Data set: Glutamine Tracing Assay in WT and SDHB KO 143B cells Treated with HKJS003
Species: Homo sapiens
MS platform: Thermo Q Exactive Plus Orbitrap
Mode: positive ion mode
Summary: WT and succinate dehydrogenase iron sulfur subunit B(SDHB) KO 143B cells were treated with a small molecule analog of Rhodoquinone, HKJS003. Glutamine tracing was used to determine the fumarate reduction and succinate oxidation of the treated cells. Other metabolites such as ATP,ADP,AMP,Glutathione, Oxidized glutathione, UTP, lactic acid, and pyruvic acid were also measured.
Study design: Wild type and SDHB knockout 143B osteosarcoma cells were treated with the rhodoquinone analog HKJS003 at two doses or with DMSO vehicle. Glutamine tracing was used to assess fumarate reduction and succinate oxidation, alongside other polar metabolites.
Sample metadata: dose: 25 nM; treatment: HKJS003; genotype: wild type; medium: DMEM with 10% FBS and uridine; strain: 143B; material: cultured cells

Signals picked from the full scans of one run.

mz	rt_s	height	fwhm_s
103.006	732	3.0e4	30
289.274	732	3.0e4	20
127.112	732	2.4e4	7
129.055	732	2.3e4	13
191.130	732	2.3e4	12
708.512	734	1.1e5	7
196.170	734	2.8e4	9
340.285	735	5.7e4	6
167.118	735	3.9e4	91
107.967	735	3.6e4	36
197.117	735	3.5e4	43
225.149	735	3.3e4	35
181.015	735	3.0e4	10
171.142	735	2.8e4	25
160.076	738	1.7e5	42
91.055	738	6.4e4	41
130.164	738	6.0e4	13
88.079	738	3.5e4	12
198.113	738	3.4e4	9
105.070	738	3.1e4	9
249.067	740	5.8e4	25
536.374	740	2.8e4	20
253.180	740	2.6e4	20
231.069	741	8.4e4	30
355.155	741	8.0e4	35
311.036	741	5.3e4	32
220.133	741	4.0e4	78
289.054	741	3.7e4	25
377.229	741	3.5e4	55
226.086	741	3.3e4	9
239.201	741	3.2e4	7
109.065	741	3.1e4	39
196.118	741	2.5e4	12
169.095	742	3.0e5	22
104.107	742	2.7e5	6
337.170	742	5.1e4	16
118.083	742	3.9e4	9
761.221	742	3.7e4	27
200.201	742	3.2e4	59
191.023	742	3.0e4	12
